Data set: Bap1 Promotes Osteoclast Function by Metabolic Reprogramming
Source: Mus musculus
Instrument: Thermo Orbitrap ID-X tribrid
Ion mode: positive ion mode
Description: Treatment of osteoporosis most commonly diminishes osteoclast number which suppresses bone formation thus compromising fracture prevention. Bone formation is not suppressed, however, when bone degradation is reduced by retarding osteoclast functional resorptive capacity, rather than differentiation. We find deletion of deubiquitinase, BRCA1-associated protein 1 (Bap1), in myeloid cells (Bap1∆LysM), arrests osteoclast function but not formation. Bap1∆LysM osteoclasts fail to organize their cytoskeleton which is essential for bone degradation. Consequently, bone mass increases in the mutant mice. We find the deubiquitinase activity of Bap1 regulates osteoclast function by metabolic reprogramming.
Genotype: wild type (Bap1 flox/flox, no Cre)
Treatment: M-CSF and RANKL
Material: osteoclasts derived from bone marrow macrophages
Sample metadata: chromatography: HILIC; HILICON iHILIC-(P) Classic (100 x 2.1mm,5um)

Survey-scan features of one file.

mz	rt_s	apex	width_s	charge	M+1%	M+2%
212.095	446	8.3e5	17	-	-	-
276.155	448	6.8e5	9	1	9	-
364.065	450	1.4e6	11	1	10	1
204.134	450	3.5e5	9	1	9	-
102.128	456	2.7e5	30	-	-	-
132.077	463	8.7e5	8	-	-	-
92.037	463	3.8e5	34	-	-	-
122.096	467	4.4e5	30	-	-	-
212.095	476	9.0e5	43	-	-	-
242.642	478	5.4e5	8	2	25	-
144.982	478	3.3e5	32	-	-	-
122.096	482	4.7e5	19	-	-	-
613.159	487	4.0e6	7	1	23	7
104.107	489	1.6e6	6	-	-	-
353.211	489	9.6e5	13	2	29	-
105.110	491	3.0e5	6	-	-	-
105.110	493	7.8e5	6	-	-	-
104.107	499	2.6e7	6	1	0	-
105.110	499	1.8e6	24	1	2	-
176.971	499	3.1e5	13	-	-	-
104.107	502	2.1e7	9	1	0	-
212.095	502	6.6e5	13	-	-	-
92.037	504	3.0e5	11	-	-	-
104.107	506	2.6e7	15	-	-	-
212.095	510	5.5e5	19	-	-	-
104.107	514	1.3e7	7	-	-	-
104.107	517	1.2e7	9	-	-	-
260.197	519	1.4e6	11	1	10	1
176.971	521	4.6e5	23	-	-	-
122.096	521	4.5e5	30	-	-	-
144.982	521	3.1e5	21	-	-	-
265.112	527	2.7e5	23	1	14	-
176.971	531	5.2e5	21	-	-	-
144.982	536	3.7e5	19	-	-	-
203.150	555	5.6e5	11	1	7	-
122.096	565	5.3e5	45	-	-	-
176.971	565	4.2e5	49	-	-	-
144.982	565	3.8e5	44	-	-	-
92.037	568	2.9e5	25	-	-	-
189.160	570	3.3e5	11	1	7	-
357.250	570	3.2e5	13	1	16	-
92.037	576	2.8e5	25	-	-	-
176.971	601	3.9e5	33	1	1	-
115.087	601	2.6e5	12	1	4	-
115.087	605	2.9e5	19	1	4	-
122.097	610	4.9e5	8	-	-	-
257.933	618	6.9e5	12	-	-	-
122.097	620	5.1e5	13	-	-	-
144.982	620	3.4e5	48	-	-	-
147.113	622	2.9e5	6	-	-	-
122.097	624	4.5e5	11	-	-	-
147.113	628	1.1e6	15	1	5	-
122.097	628	5.3e5	8	-	-	-
212.095	628	2.9e5	50	-	-	-
130.086	630	3.4e5	11	1	4	-
122.097	632	4.9e5	8	1	9	-
175.119	643	6.8e6	9	1	5	-
176.122	643	4.3e5	9	1	2	3
122.096	652	5.0e5	23	-	-	-
176.971	654	3.9e5	32	-	-	-
122.097	660	4.8e5	51	-	-	-
122.096	664	4.3e5	10	-	-	-
176.971	676	4.0e5	17	-	-	-
98.071	676	2.6e5	35	-	-	-
144.982	685	3.6e5	56	-	-	-
122.097	689	4.5e5	8	-	-	-
176.971	691	3.6e5	13	1	1	-
144.982	695	3.3e5	22	-	-	-
144.982	699	3.5e5	11	-	-	-
208.939	704	2.7e5	7	-	-	-
234.918	706	7.7e6	7	1	2	-
168.946	707	3.8e6	9	1	1	1
380.875	707	1.6e6	14	1	3	2
446.846	707	9.5e5	12	1	3	2
402.883	707	8.5e5	14	1	4	2
318.900	707	6.6e5	14	1	4	2
486.865	707	4.9e5	14	1	6	4
570.847	707	4.2e5	14	1	7	-
508.847	707	3.7e5	14	1	6	3
144.927	707	3.1e5	9	-	-	-
592.829	707	3.0e5	12	1	8	3
530.829	707	2.8e5	12	-	-	-
632.848	707	2.7e5	14	1	11	7
128.954	709	2.2e7	14	1	1	1
274.910	709	7.3e6	14	1	2	1
340.882	709	4.0e6	14	1	3	2
424.864	709	1.0e6	14	1	5	2
654.830	709	2.6e5	14	1	13	4
250.892	714	2.7e6	7	1	2	6
356.856	714	1.3e6	14	1	3	7
396.849	714	5.4e5	12	1	3	7
462.820	714	2.8e5	12	1	6	7
418.856	714	2.7e5	14	-	-	-
440.838	714	2.7e5	12	-	-	-
290.884	716	2.4e6	14	1	2	6
160.901	716	1.3e6	5	-	-	-
266.866	716	7.4e5	5	1	3	18
128.954	718	1.3e7	10	-	-	-
144.928	718	5.5e6	16	1	1	7
184.920	718	1.2e6	15	-	-	-
372.830	718	5.3e5	14	1	4	12
306.858	719	8.5e5	14	1	3	13
78.956	719	4.8e5	10	-	-	-
160.901	721	2.2e6	12	1	1	13
200.894	721	3.9e5	16	-	-	-
78.956	723	4.2e5	15	-	-	-
122.097	725	4.1e5	17	-	-	-
122.097	732	4.5e5	13	-	-	-
144.982	738	3.8e5	31	-	-	-
122.097	745	4.9e5	17	-	-	-
122.096	749	4.4e5	10	-	-	-
144.982	757	2.9e5	8	-	-	-
176.971	759	3.6e5	31	-	-	-
176.971	767	3.7e5	17	-	-	-
122.097	768	4.0e5	10	-	-	-
122.097	776	4.2e5	15	-	-	-
122.097	784	4.3e5	8	-	-	-
144.982	786	3.3e5	12	-	-	-
122.096	792	4.4e5	13	-	-	-
176.971	793	3.7e5	15	-	-	-
122.097	805	4.8e5	10	-	-	-
144.982	805	3.5e5	21	1	4	48
122.097	809	4.3e5	8	-	-	-
176.971	813	4.0e5	27	-	-	-
144.982	818	3.2e5	13	-	-	-
122.097	828	4.1e5	27	-	-	-
203.085	834	5.8e6	8	-	-	-
176.971	834	5.4e5	16	-	-	-
212.095	834	2.9e5	23	-	-	-
176.971	844	4.8e5	12	-	-	-
176.971	851	5.0e5	14	-	-	-
212.095	867	3.5e5	21	-	-	-
176.971	875	5.0e5	16	-	-	-
176.971	881	5.1e5	47	-	-	-
212.095	881	3.8e5	33	-	-	-
122.097	900	3.0e5	10	-	-	-
122.097	906	3.1e5	8	-	-	-
144.982	910	3.0e5	12	-	-	-
144.982	922	2.9e5	25	-	-	-
144.982	925	2.7e5	10	-	-	-
122.097	933	5.2e5	41	-	-	-
176.971	933	4.6e5	12	-	-	-
144.982	937	2.8e5	8	-	-	-
122.097	947	5.4e5	12	-	-	-
176.971	947	4.5e5	8	-	-	-
144.982	947	3.2e5	13	-	-	-
